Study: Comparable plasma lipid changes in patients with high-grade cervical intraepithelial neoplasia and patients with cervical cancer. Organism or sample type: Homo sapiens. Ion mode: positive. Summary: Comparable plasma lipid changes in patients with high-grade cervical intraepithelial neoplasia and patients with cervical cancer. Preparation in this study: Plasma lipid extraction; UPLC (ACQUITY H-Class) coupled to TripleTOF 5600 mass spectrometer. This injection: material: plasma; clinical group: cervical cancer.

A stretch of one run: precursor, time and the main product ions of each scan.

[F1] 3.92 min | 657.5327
vs, over 50%: 657.531 657.541 | m, 5 to 20%: 598.291 640.502 | w, up to 5%: 131.070 575.323 587.293 595.677 605.806 640.441

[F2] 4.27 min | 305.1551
vs, over 50%: 305.151 305.156 | m, 5 to 20%: 114.062 260.900 288.219 | w, up to 5%: 59.065 88.114 199.002 200.174

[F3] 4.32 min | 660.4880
vs, over 50%: 660.479 660.490 | m, 5 to 20%: 651.966 | w, up to 5%: 59.063

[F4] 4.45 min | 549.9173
vs, over 50%: 549.911 549.917 | m, 5 to 20%: 541.386 541.393 541.416 | w, up to 5%: 85.103

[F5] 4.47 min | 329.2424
vs, over 50%: 329.243 | s, 20 to 50%: 252.995 | m, 5 to 20%: 98.983 98.985 174.990 176.983 250.997

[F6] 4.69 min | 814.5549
vs, over 50%: 796.547 814.556 814.564 | s, 20 to 50%: 796.523 796.531 796.555 796.562 | m, 5 to 20%: 796.582

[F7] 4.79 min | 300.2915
vs, over 50%: 283.173 | s, 20 to 50%: 283.182 | m, 5 to 20%: 133.080 177.111 283.254 283.270 300.296

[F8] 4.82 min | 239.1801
vs, over 50%: 89.059 89.062 133.080 163.075 | s, 20 to 50%: 154.085 169.100 197.085 197.133 | m, 5 to 20%: 221.078 221.122 222.149

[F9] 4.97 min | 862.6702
vs, over 50%: 862.659 862.671 | m, 5 to 20%: 758.799 845.626 | w, up to 5%: 592.895 796.742 800.415 800.687 800.791 804.810

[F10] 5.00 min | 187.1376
vs, over 50%: 145.098 187.141 | s, 20 to 50%: 55.062 83.092 88.022 95.087 103.983 104.992 169.966

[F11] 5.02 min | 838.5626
vs, over 50%: 838.557 838.565 838.573 | s, 20 to 50%: 820.538 | m, 5 to 20%: 802.571 820.526 820.546 820.562

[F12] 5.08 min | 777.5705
vs, over 50%: 777.563 777.575 | m, 5 to 20%: 593.733 613.110 671.256 671.974 695.790 715.887 716.204 717.131 717.350 717.793 728.546

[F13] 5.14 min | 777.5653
vs, over 50%: 777.560 777.568 | w, up to 5%: 89.059 156.041 288.015 382.315 499.262 610.828 625.522 655.811 665.292 671.919 685.428 715.302 715.525

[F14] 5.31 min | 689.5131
vs, over 50%: 689.511 689.522 | w, up to 5%: 184.073 199.126 614.953

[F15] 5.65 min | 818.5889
vs, over 50%: 818.573 818.581 | s, 20 to 50%: 818.560 818.597 818.617 818.633 818.645 | m, 5 to 20%: 818.476 818.536 818.544 818.657 818.674 818.815 818.965 | w, up to 5%: 818.738 819.050

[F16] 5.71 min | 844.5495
vs, over 50%: 844.541 844.554 844.562 | m, 5 to 20%: 804.553 822.571 826.596 | w, up to 5%: 616.902 809.036

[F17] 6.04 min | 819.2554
vs, over 50%: 819.255 819.263 | m, 5 to 20%: 58.890 59.065 493.350

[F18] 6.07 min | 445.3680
vs, over 50%: 445.370 | m, 5 to 20%: 59.060 59.069 139.076 289.287 341.021

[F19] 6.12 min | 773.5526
vs, over 50%: 773.550 773.562 | s, 20 to 50%: 773.542 | w, up to 5%: 179.083

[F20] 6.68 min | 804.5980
vs, over 50%: 804.593 804.609 | s, 20 to 50%: 786.576 786.592 | m, 5 to 20%: 786.556

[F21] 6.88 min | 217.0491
vs, over 50%: 158.010 158.014 | s, 20 to 50%: 158.003 217.049 | m, 5 to 20%: 98.977 173.079

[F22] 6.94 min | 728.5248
vs, over 50%: 728.504 728.511 728.519 728.542 728.565 728.572 728.580 728.587 | s, 20 to 50%: 728.492 728.607 | m, 5 to 20%: 728.446 728.618 728.637 | w, up to 5%: 728.706 728.786 728.858 728.973

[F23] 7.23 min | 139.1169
vs, over 50%: 139.116 139.119 | s, 20 to 50%: 97.039 97.075 97.079 | m, 5 to 20%: 55.034 56.058 78.949 80.960 83.087 93.074 95.056 95.083 97.986 98.983 109.077 110.085 111.080

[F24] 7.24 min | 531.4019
vs, over 50%: 531.396 531.405 | m, 5 to 20%: 59.059 83.087 170.032 244.159 246.099 273.170 273.186 291.199 397.876 415.248 419.242 426.042 443.865 460.346 469.846 471.302

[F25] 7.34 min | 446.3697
vs, over 50%: 446.364 446.373 | m, 5 to 20%: 59.062 59.071 308.306 428.355 430.082 | w, up to 5%: 418.363 428.247

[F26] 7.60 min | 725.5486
vs, over 50%: 725.538 725.545 725.557 | s, 20 to 50%: 701.561 | m, 5 to 20%: 184.075 666.467 701.539 701.550 701.576

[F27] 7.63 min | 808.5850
vs, over 50%: 808.582 808.590 | s, 20 to 50%: 723.548 | m, 5 to 20%: 723.525 746.523 746.565

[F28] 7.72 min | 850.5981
vs, over 50%: 850.591 850.607 | m, 5 to 20%: 832.548 833.543

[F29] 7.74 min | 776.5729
vs, over 50%: 776.567 776.575 776.583 | m, 5 to 20%: 184.073

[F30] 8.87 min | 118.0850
vs, over 50%: 118.084 118.087 | s, 20 to 50%: 86.098 86.102 | m, 5 to 20%: 58.067 58.071 59.076 72.086 74.060 75.108 76.073 101.117

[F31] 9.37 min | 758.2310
vs, over 50%: 184.073

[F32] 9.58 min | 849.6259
vs, over 50%: 791.556 791.568 791.576 849.614 849.626 849.635 | s, 20 to 50%: 791.536 791.595 | m, 5 to 20%: 785.600 790.570

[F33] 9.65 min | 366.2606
vs, over 50%: 88.113 | s, 20 to 50%: 88.110 88.115 366.260 | m, 5 to 20%: 84.083 279.101

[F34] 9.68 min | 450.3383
vs, over 50%: 450.337 | s, 20 to 50%: 59.065 | m, 5 to 20%: 59.072 433.247 | w, up to 5%: 60.067 60.072 74.108 145.127 149.024 320.999 349.137 390.190

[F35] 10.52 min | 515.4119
vs, over 50%: 515.405 515.412 | s, 20 to 50%: 329.210 329.215 | m, 5 to 20%: 143.014 143.019 329.199 329.225 329.230 | w, up to 5%: 59.062 161.024 215.978 275.208

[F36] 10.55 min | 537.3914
vs, over 50%: 537.383 537.390 | m, 5 to 20%: 281.047 282.057 504.098 520.129 535.727

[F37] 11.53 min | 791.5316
vs, over 50%: 791.522 791.530 791.538 | m, 5 to 20%: 744.555 786.612

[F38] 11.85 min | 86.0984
vs, over 50%: 86.095 86.097 | s, 20 to 50%: 86.101 | m, 5 to 20%: 58.064 69.040

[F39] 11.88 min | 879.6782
vs, over 50%: 821.614 821.626 879.672 | s, 20 to 50%: 812.612 821.594 821.651

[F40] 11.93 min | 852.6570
vs, over 50%: 794.594 794.606 852.646 852.654 852.666 | s, 20 to 50%: 794.574 794.626 794.634

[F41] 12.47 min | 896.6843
vs, over 50%: 896.672 896.689 896.697 | s, 20 to 50%: 838.607 838.619 838.627 838.643

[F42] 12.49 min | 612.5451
vs, over 50%: 612.540 612.554 | s, 20 to 50%: 577.490 577.500 577.507 | m, 5 to 20%: 314.268 339.271 577.527 595.515

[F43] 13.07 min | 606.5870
vs, over 50%: 606.589 | s, 20 to 50%: 300.269 347.339 347.344 571.540 571.546 571.556 571.563 | m, 5 to 20%: 300.254 346.336 347.331 589.548 589.582

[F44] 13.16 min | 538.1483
vs, over 50%: 538.148 | s, 20 to 50%: 505.095 521.129 | m, 5 to 20%: 147.069 417.937 521.120

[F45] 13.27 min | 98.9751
vs, over 50%: 98.975 98.979 | s, 20 to 50%: 54.989 | m, 5 to 20%: 54.984 55.001 80.977 | w, up to 5%: 58.065

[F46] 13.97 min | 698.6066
vs, over 50%: 698.604 698.616 | s, 20 to 50%: 369.351 369.359 | m, 5 to 20%: 295.218 295.223 295.230 663.559

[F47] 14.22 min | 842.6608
vs, over 50%: 842.662 842.670 | m, 5 to 20%: 835.667 840.055 | w, up to 5%: 59.069

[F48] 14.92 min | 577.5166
vs, over 50%: 577.514 577.521 | m, 5 to 20%: 413.276 | w, up to 5%: 59.069 495.154 517.146

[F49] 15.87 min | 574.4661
vs, over 50%: 574.462 574.469 | m, 5 to 20%: 59.061 59.068 279.155

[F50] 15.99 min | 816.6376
vs, over 50%: 816.635 | m, 5 to 20%: 117.111

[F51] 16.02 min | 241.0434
vs, over 50%: 181.021 181.025 241.043 241.047 | s, 20 to 50%: 139.994 164.000 181.973 182.988 182.994 182.997 | m, 5 to 20%: 163.996 180.971

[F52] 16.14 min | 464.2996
vs, over 50%: 447.098 447.116 447.122 464.295 464.301 | s, 20 to 50%: 74.103 431.082

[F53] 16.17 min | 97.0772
vs, over 50%: 97.073 97.076 97.079 | m, 5 to 20%: 78.989 | w, up to 5%: 55.063 56.049 69.073 80.059 82.051 82.058

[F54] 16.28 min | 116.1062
vs, over 50%: 74.099 | w, up to 5%: 72.085

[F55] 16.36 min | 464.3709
vs, over 50%: 447.116 447.125 | s, 20 to 50%: 74.100 343.018 447.104 447.131 464.365 464.371 464.377

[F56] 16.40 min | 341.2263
vs, over 50%: 341.228 | s, 20 to 50%: 59.060 59.069 | m, 5 to 20%: 179.028 239.090

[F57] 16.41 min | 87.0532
vs, over 50%: 87.055 | m, 5 to 20%: 59.050 70.029 | w, up to 5%: 59.061 59.070 69.070 70.034 72.082

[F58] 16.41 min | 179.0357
vs, over 50%: 120.975 138.002 179.034 179.038 | s, 20 to 50%: 120.972 120.980 137.998 161.999 | m, 5 to 20%: 137.993 162.005

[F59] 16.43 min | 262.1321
vs, over 50%: 262.128 262.135 | w, up to 5%: 81.045 88.107 105.025 119.043 120.007 127.072 129.988 133.096 150.020 155.105 160.984 177.007 179.038 179.971 181.091 192.122 203.042

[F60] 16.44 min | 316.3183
vs, over 50%: 299.295 316.321 | s, 20 to 50%: 299.283 299.288 299.302 | m, 5 to 20%: 272.011 299.266
